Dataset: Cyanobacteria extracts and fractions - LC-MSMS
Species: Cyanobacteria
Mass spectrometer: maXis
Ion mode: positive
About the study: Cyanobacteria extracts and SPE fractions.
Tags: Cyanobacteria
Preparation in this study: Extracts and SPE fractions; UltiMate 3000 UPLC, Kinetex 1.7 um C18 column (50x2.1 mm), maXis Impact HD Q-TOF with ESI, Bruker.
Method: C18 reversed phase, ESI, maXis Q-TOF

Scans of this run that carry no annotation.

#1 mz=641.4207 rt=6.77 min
m_z <- c(109.075, 145.079, 147.058, 149.074, 157.080, 159.060, 171.097, 173.113, 199.131, 215.127)
int <- c(1000, 216, 358, 333, 212, 200, 225, 274, 187, 208)

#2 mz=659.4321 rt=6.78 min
m_z <- c(109.075, 119.061, 135.057, 147.058, 157.080, 161.075, 171.097, 197.114, 199.131, 213.111)
int <- c(1000, 189, 223, 308, 253, 227, 183, 176, 181, 264)

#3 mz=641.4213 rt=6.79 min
m_z <- c(109.075, 119.061, 135.056, 149.074, 159.061, 171.098, 173.114, 197.114, 215.126, 639.398)
int <- c(1000, 424, 280, 472, 280, 322, 306, 327, 387, 348)

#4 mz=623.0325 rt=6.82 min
m_z <- c(331.945, 393.964, 413.972, 415.967, 455.982, 475.989, 477.985, 540.004, 558.016, 623.032)
int <- c(89, 159, 95, 107, 124, 146, 268, 713, 241, 1000)

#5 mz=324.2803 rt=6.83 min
m_z <- c(95.059, 133.077, 135.094, 142.063, 143.068, 156.121, 170.136, 184.154, 251.187, 324.276)
int <- c(218, 130, 174, 1000, 158, 136, 249, 155, 149, 526)

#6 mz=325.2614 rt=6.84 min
m_z <- c(85.995, 109.075, 119.062, 125.035, 131.061, 142.063, 143.066, 170.097, 251.190, 325.262)
int <- c(65, 42, 41, 34, 32, 756, 119, 37, 101, 1000)

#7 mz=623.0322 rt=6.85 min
m_z <- c(331.945, 393.964, 413.972, 415.967, 455.983, 475.989, 477.986, 540.004, 558.016, 623.033)
int <- c(98, 171, 116, 118, 151, 177, 313, 811, 254, 1000)

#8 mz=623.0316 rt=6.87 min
m_z <- c(331.943, 393.965, 413.971, 415.967, 455.985, 475.990, 477.986, 540.004, 558.015, 623.032)
int <- c(86, 187, 99, 97, 143, 162, 265, 761, 234, 1000)

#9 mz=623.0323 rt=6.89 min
m_z <- c(393.964, 413.971, 415.966, 455.984, 475.990, 477.987, 540.004, 541.007, 558.016, 623.032)
int <- c(155, 88, 99, 142, 136, 266, 793, 92, 247, 1000)

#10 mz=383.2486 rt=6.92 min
m_z <- c(119.061, 145.078, 159.095, 172.097, 227.130, 321.231, 341.198, 342.202, 343.205, 383.248)
int <- c(15, 15, 13, 14, 13, 18, 258, 56, 19, 1000)

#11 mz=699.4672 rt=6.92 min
m_z <- c(149.110, 259.177, 313.264, 383.249, 384.253, 443.221, 444.224, 497.305, 498.310, 699.467)
int <- c(7, 13, 9, 44, 16, 129, 28, 60, 17, 1000)

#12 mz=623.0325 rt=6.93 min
m_z <- c(331.944, 393.965, 413.971, 415.966, 455.983, 475.990, 477.985, 540.005, 558.016, 623.032)
int <- c(98, 168, 114, 97, 150, 184, 337, 851, 255, 1000)

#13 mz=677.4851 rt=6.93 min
m_z <- c(149.111, 167.123, 239.223, 241.165, 259.177, 260.180, 313.263, 314.267, 497.417, 498.421)
int <- c(138, 110, 238, 70, 1000, 146, 911, 195, 575, 192)

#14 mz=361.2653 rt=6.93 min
m_z <- c(91.026, 105.043, 117.045, 119.060, 129.046, 143.063, 151.090, 169.081, 187.093, 217.141)
int <- c(421, 379, 623, 576, 377, 538, 1000, 614, 446, 378)

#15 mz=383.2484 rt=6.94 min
m_z <- c(105.043, 116.027, 157.082, 209.115, 223.134, 227.128, 341.200, 342.201, 363.293, 383.248)
int <- c(209, 44, 38, 69, 44, 76, 240, 57, 33, 1000)

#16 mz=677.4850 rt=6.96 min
m_z <- c(149.111, 167.122, 239.223, 259.177, 260.181, 313.263, 314.267, 359.248, 497.417, 498.420)
int <- c(174, 154, 231, 1000, 153, 919, 197, 394, 549, 196)

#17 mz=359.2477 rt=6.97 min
m_z <- c(105.043, 117.044, 131.062, 145.079, 147.094, 161.077, 185.115, 317.199, 318.202, 359.247)
int <- c(17, 34, 24, 16, 22, 15, 16, 333, 24, 1000)

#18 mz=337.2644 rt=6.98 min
m_z <- c(81.040, 93.042, 105.043, 107.060, 121.076, 133.077, 135.093, 151.090, 179.124, 277.206)
int <- c(261, 316, 221, 386, 304, 305, 331, 677, 1000, 292)

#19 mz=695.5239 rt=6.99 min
m_z <- c(313.262, 317.196, 359.247, 360.250, 383.249, 443.219, 581.238, 637.303, 659.284, 693.443)
int <- c(45, 38, 1000, 231, 54, 59, 109, 102, 153, 42)

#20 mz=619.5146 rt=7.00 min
m_z <- c(393.964, 415.423, 415.967, 433.434, 434.439, 455.983, 475.991, 477.986, 540.004, 558.015)
int <- c(208, 235, 157, 446, 155, 182, 209, 388, 1000, 337)

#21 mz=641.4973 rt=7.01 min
m_z <- c(337.014, 526.180, 551.261, 552.266, 553.269, 582.244, 638.306, 639.304, 639.403, 641.496)
int <- c(45, 47, 38, 173, 57, 120, 135, 55, 73, 1000)

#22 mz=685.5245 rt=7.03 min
m_z <- c(351.238, 509.452, 510.456, 683.510, 685.524)
int <- c(8, 19, 7, 13, 1000)

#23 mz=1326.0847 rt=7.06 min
m_z <- c(415.424, 433.436, 434.439, 451.447, 452.450, 469.457, 470.460, 487.469, 488.473, 663.541)
int <- c(176, 410, 133, 227, 78, 185, 63, 1000, 319, 129)

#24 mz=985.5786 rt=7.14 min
m_z <- c(417.291, 533.253, 534.258, 535.269, 536.273, 555.236, 556.237, 659.368, 729.332, 985.578)
int <- c(21, 120, 53, 85, 34, 67, 23, 14, 27, 1000)

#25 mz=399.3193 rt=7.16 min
m_z <- c(173.076, 174.079, 175.092, 191.089, 192.091, 213.110, 241.143, 381.309, 382.313, 399.319)
int <- c(981, 106, 269, 1000, 100, 71, 76, 255, 68, 90)

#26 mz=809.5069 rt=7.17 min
m_z <- c(184.055, 335.171, 417.292, 418.296, 419.296, 497.306, 553.262, 807.492, 807.576, 809.507)
int <- c(27, 32, 1000, 220, 28, 38, 62, 39, 25, 791)

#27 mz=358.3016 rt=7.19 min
m_z <- c(83.056, 91.026, 95.058, 105.043, 106.048, 121.076, 122.072, 135.093, 148.054, 358.303)
int <- c(38, 30, 42, 1000, 63, 37, 168, 35, 44, 194)

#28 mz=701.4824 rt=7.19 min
m_z <- c(104.080, 132.079, 371.221, 383.246, 385.267, 535.262, 536.268, 698.459, 699.454, 701.483)
int <- c(8, 7, 6, 10, 6, 30, 7, 46, 28, 1000)

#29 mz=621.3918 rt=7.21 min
m_z <- c(393.964, 413.971, 415.966, 455.984, 475.990, 477.985, 529.326, 540.004, 558.014, 621.392)
int <- c(139, 107, 114, 144, 173, 309, 114, 823, 258, 1000)

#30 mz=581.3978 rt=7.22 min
m_z <- c(109.075, 119.061, 133.078, 137.073, 145.079, 157.080, 173.113, 175.128, 197.115, 579.470)
int <- c(1000, 584, 828, 519, 680, 784, 649, 516, 520, 737)

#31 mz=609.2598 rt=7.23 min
m_z <- c(109.075, 221.099, 309.268, 327.217, 527.332, 528.335, 529.341, 607.260, 607.405, 609.259)
int <- c(33, 36, 86, 31, 1000, 342, 83, 499, 28, 475)

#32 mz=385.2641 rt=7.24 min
m_z <- c(98.032, 105.043, 107.060, 127.062, 147.095, 197.115, 343.216, 383.256, 383.307, 385.265)
int <- c(41, 60, 50, 215, 50, 41, 169, 39, 1000, 779)

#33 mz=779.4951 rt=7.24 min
m_z <- c(305.161, 313.264, 385.265, 497.305, 498.309, 499.314, 523.251, 776.468, 777.478, 779.495)
int <- c(23, 14, 8, 139, 46, 9, 31, 39, 46, 1000)

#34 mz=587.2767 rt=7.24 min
m_z <- c(119.060, 135.094, 145.078, 159.095, 173.112, 175.128, 306.266, 309.269, 584.401, 585.412)
int <- c(213, 244, 253, 227, 227, 279, 1000, 290, 254, 287)

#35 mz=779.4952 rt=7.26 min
m_z <- c(305.162, 313.264, 376.276, 458.203, 497.305, 498.309, 523.251, 776.467, 777.478, 779.495)
int <- c(21, 16, 11, 14, 148, 43, 38, 17, 38, 1000)

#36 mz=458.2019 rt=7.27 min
m_z <- c(121.076, 177.106, 177.145, 178.065, 333.219, 334.226, 376.275, 377.278, 456.204, 458.201)
int <- c(64, 141, 65, 66, 78, 309, 1000, 279, 83, 80)

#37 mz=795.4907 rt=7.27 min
m_z <- c(184.054, 361.263, 362.267, 376.276, 417.291, 433.288, 456.204, 458.202, 567.274, 795.491)
int <- c(61, 484, 98, 253, 58, 125, 248, 233, 88, 1000)

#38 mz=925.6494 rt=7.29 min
m_z <- c(925.649)
int <- c(1000)

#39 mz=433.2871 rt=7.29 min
m_z <- c(105.044, 119.061, 121.077, 133.041, 145.079, 157.081, 161.075, 203.126, 391.236, 433.288)
int <- c(282, 275, 192, 819, 240, 276, 301, 195, 352, 1000)

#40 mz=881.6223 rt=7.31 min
m_z <- c(881.622)
int <- c(1000)

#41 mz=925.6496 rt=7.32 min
m_z <- c(313.265, 475.349, 481.363, 483.332, 487.332, 488.338, 533.355, 534.358, 923.529, 925.649)
int <- c(37, 27, 38, 22, 49, 52, 87, 44, 28, 1000)

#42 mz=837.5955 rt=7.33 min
m_z <- c(837.596)
int <- c(1000)

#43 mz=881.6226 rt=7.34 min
m_z <- c(397.321, 415.183, 487.336, 488.339, 504.194, 792.441, 793.446, 878.510, 879.531, 881.621)
int <- c(20, 11, 39, 18, 8, 19, 10, 10, 32, 1000)

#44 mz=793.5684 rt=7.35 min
m_z <- c(397.322, 793.568)
int <- c(6, 1000)

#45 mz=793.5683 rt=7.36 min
m_z <- c(793.568)
int <- c(1000)

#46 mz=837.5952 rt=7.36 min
m_z <- c(184.054, 359.250, 397.321, 415.183, 465.321, 493.271, 497.311, 835.524, 837.595)
int <- c(19, 8, 18, 12, 7, 7, 9, 21, 1000)

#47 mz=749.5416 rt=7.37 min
m_z <- c(749.542)
int <- c(1000)

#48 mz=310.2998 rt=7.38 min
m_z <- c(93.042, 95.058, 105.042, 119.060, 121.077, 133.077, 135.094, 145.078, 159.097, 242.234)
int <- c(611, 701, 916, 724, 541, 824, 581, 999, 758, 1000)

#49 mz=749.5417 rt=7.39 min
m_z <- c(749.542)
int <- c(1000)

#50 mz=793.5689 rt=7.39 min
m_z <- c(172.097, 184.055, 313.266, 415.183, 497.301, 539.245, 790.547, 791.458, 791.514, 793.568)
int <- c(7, 25, 12, 14, 9, 12, 10, 7, 11, 1000)

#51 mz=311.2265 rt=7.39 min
m_z <- c(93.042, 95.058, 105.043, 107.059, 119.061, 121.076, 133.078, 145.079, 147.094, 159.096)
int <- c(555, 752, 1000, 531, 796, 470, 803, 947, 531, 698)

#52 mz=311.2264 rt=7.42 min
m_z <- c(93.042, 95.058, 105.043, 119.061, 121.076, 131.062, 133.077, 145.079, 147.095, 159.097)
int <- c(626, 609, 945, 942, 462, 551, 1000, 788, 512, 576)

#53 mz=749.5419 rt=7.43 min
m_z <- c(161.114, 184.056, 307.219, 313.266, 335.249, 585.449, 746.536, 747.456, 747.507, 749.542)
int <- c(7, 9, 11, 10, 11, 9, 11, 20, 26, 1000)

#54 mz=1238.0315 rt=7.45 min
m_z <- c(389.407, 407.418, 408.424, 425.429, 443.442, 444.444, 621.308, 621.389, 641.497, 642.502)
int <- c(289, 828, 215, 145, 569, 162, 357, 153, 1000, 403)

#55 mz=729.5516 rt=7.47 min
m_z <- c(726.480, 727.491, 729.551)
int <- c(12, 11, 1000)

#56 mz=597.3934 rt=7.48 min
m_z <- c(119.060, 145.078, 147.095, 155.085, 173.113, 494.148, 496.161, 550.178, 568.189, 570.187)
int <- c(424, 509, 952, 519, 422, 606, 485, 571, 1000, 469)

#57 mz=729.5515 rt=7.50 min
m_z <- c(140.030, 184.054, 260.133, 634.394, 652.407, 684.432, 716.463, 726.476, 727.467, 729.551)
int <- c(27, 57, 22, 41, 60, 151, 33, 20, 95, 1000)

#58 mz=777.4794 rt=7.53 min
m_z <- c(184.055, 303.145, 313.263, 314.267, 497.305, 498.308, 499.308, 521.234, 775.555, 777.479)
int <- c(17, 18, 25, 8, 189, 50, 13, 31, 24, 1000)

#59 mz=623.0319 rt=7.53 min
m_z <- c(393.963, 415.968, 455.984, 475.989, 477.986, 535.268, 540.003, 558.015, 621.393, 623.031)
int <- c(169, 106, 139, 161, 309, 105, 809, 242, 100, 1000)

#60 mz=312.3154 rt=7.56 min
m_z <- c(88.048, 102.065, 107.059, 116.083, 144.116, 158.132, 256.250, 257.252, 310.297, 312.316)
int <- c(59, 39, 40, 30, 24, 21, 721, 108, 27, 1000)

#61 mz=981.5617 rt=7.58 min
m_z <- c(333.231, 679.333, 680.337, 705.351, 819.038, 819.517, 977.590, 978.591, 979.593, 981.561)
int <- c(17, 89, 35, 32, 13, 26, 103, 102, 80, 1000)

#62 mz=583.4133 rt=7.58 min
m_z <- c(119.061, 133.078, 145.080, 157.080, 159.095, 171.097, 173.112, 183.098, 197.115, 209.115)
int <- c(693, 564, 812, 1000, 517, 634, 595, 522, 521, 662)

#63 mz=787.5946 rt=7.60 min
m_z <- c(184.054, 313.263, 787.595)
int <- c(7, 6, 1000)

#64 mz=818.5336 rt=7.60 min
m_z <- c(133.061, 617.481, 815.529, 816.550, 818.533)
int <- c(5, 5, 5, 8, 1000)

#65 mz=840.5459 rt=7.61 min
m_z <- c(184.055, 409.321, 410.327, 415.136, 417.135, 459.319, 797.022, 837.539, 838.540, 840.547)
int <- c(35, 27, 13, 23, 21, 39, 13, 119, 78, 1000)

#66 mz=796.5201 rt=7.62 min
m_z <- c(133.063, 794.044, 794.543, 796.519)
int <- c(7, 5, 9, 1000)

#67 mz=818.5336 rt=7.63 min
m_z <- c(89.031, 177.093, 184.055, 305.200, 313.264, 459.320, 617.480, 815.522, 816.546, 818.533)
int <- c(7, 8, 8, 9, 9, 21, 14, 11, 12, 1000)

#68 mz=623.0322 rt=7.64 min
m_z <- c(393.963, 413.969, 415.967, 455.983, 475.990, 477.985, 540.004, 541.006, 558.015, 623.031)
int <- c(140, 80, 95, 134, 147, 267, 768, 88, 238, 1000)

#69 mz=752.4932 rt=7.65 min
m_z <- c(89.032, 133.062, 177.092, 750.514, 752.492)
int <- c(9, 17, 8, 7, 1000)

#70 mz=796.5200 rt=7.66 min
m_z <- c(184.054, 360.318, 401.336, 441.367, 752.491, 752.998, 793.503, 793.562, 794.538, 796.519)
int <- c(28, 63, 27, 29, 26, 19, 27, 32, 28, 1000)

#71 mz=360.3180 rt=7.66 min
m_z <- c(103.027, 105.043, 106.047, 122.072, 256.250, 360.318)
int <- c(30, 1000, 80, 191, 57, 330)

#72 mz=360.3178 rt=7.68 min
m_z <- c(103.028, 105.043, 106.047, 122.072, 256.250, 360.317)
int <- c(43, 1000, 80, 172, 55, 255)

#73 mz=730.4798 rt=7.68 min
m_z <- c(89.032, 133.062, 177.093, 728.503, 730.479)
int <- c(5, 9, 7, 6, 1000)

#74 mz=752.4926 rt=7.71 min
m_z <- c(265.241, 313.265, 342.291, 384.304, 686.453, 686.955, 708.461, 708.962, 749.493, 752.492)
int <- c(20, 20, 47, 60, 35, 27, 29, 29, 23, 1000)

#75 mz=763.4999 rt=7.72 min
m_z <- c(184.055, 313.264, 497.305, 498.312, 507.253, 730.477, 730.981, 731.477, 761.484, 763.500)
int <- c(117, 49, 267, 74, 48, 84, 63, 38, 502, 1000)

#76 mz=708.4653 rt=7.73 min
m_z <- c(133.062, 166.070, 177.093, 708.466)
int <- c(8, 6, 6, 1000)

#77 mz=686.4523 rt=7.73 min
m_z <- c(89.031, 133.062, 166.070, 177.092, 686.452)
int <- c(5, 10, 5, 6, 1000)

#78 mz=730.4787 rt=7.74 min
m_z <- c(133.063, 144.053, 177.093, 184.053, 188.085, 664.938, 686.448, 727.539, 728.510, 730.478)
int <- c(16, 10, 10, 16, 10, 13, 18, 11, 14, 1000)

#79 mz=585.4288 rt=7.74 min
m_z <- c(119.060, 133.077, 145.079, 147.095, 157.080, 159.096, 171.097, 173.113, 183.098, 197.115)
int <- c(930, 605, 1000, 517, 795, 811, 741, 756, 536, 528)

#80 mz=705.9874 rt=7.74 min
m_z <- c(89.031, 133.062, 144.054, 166.069, 177.093, 188.084, 365.294, 671.171, 703.195, 703.492)
int <- c(398, 900, 706, 518, 649, 463, 1000, 356, 341, 628)

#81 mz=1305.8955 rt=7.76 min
m_z <- c(1305.895)
int <- c(1000)

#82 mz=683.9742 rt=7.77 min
m_z <- c(89.031, 133.062, 144.055, 166.070, 177.093, 188.086, 618.318, 619.320, 680.350, 681.350)
int <- c(662, 1000, 550, 872, 677, 470, 350, 361, 494, 699)

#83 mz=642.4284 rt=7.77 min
m_z <- c(89.031, 133.063, 177.093, 642.424)
int <- c(10, 22, 12, 1000)

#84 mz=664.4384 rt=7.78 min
m_z <- c(133.063, 535.268, 552.271, 553.278, 579.260, 580.265, 623.323, 625.265, 649.304, 664.438)
int <- c(8, 15, 25, 13, 14, 10, 20, 24, 10, 1000)

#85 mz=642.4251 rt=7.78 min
m_z <- c(89.032, 133.062, 177.093, 642.425)
int <- c(6, 9, 5, 1000)

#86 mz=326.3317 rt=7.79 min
m_z <- c(88.047, 102.064, 116.082, 158.133, 256.250, 257.253, 326.332)
int <- c(28, 27, 13, 15, 585, 97, 1000)

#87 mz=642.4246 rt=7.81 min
m_z <- c(137.037, 249.171, 277.167, 278.171, 313.263, 351.208, 589.446, 590.448, 642.425)
int <- c(6, 7, 28, 7, 13, 5, 13, 8, 1000)

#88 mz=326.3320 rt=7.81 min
m_z <- c(88.047, 102.064, 144.116, 158.133, 172.151, 256.250, 257.253, 326.332)
int <- c(32, 30, 17, 18, 13, 611, 88, 1000)

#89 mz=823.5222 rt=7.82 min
m_z <- c(277.167, 349.189, 350.194, 497.305, 498.308, 567.277, 568.280, 823.522)
int <- c(8, 34, 6, 35, 11, 62, 21, 1000)

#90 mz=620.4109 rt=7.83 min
m_z <- c(449.256, 477.985, 540.006, 558.016, 620.411)
int <- c(6, 9, 29, 8, 1000)

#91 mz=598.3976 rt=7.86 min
m_z <- c(89.031, 109.075, 133.062, 144.054, 145.078, 166.069, 173.112, 177.093, 237.136, 598.398)
int <- c(7, 18, 11, 8, 6, 9, 6, 6, 7, 1000)

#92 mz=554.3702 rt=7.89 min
m_z <- c(133.062, 177.093, 554.370)
int <- c(8, 5, 1000)

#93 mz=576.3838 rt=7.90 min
m_z <- c(89.031, 133.063, 144.053, 166.072, 177.094, 573.381, 573.408, 574.451, 574.518, 576.384)
int <- c(9, 15, 6, 6, 11, 6, 5, 6, 24, 1000)

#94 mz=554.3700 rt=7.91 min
m_z <- c(89.031, 133.062, 166.069, 177.093, 551.394, 554.370)
int <- c(8, 9, 6, 8, 7, 1000)

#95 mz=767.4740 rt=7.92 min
m_z <- c(489.242, 490.247, 500.394, 519.291, 520.296, 764.507, 764.646, 765.516, 765.648, 767.474)
int <- c(192, 52, 24, 100, 34, 24, 47, 68, 29, 1000)

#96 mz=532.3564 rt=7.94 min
m_z <- c(93.042, 119.061, 133.063, 144.056, 177.092, 255.157, 529.392, 530.388, 530.473, 532.356)
int <- c(8, 8, 16, 8, 10, 34, 25, 24, 13, 1000)

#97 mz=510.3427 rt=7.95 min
m_z <- c(89.032, 133.062, 144.055, 177.092, 342.176, 467.346, 481.258, 507.332, 510.342)
int <- c(8, 13, 6, 8, 8, 8, 6, 6, 1000)

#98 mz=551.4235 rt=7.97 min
m_z <- c(119.060, 121.076, 133.078, 145.079, 157.080, 159.096, 173.113, 175.129, 548.272, 549.282)
int <- c(488, 280, 422, 581, 309, 395, 280, 439, 700, 1000)

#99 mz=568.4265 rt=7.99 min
m_z <- c(119.061, 133.078, 145.079, 157.080, 159.096, 171.097, 173.112, 175.128, 209.116, 476.361)
int <- c(846, 674, 1000, 698, 790, 613, 715, 714, 624, 647)

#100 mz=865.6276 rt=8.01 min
m_z <- c(865.628, 866.021)
int <- c(1000, 7)
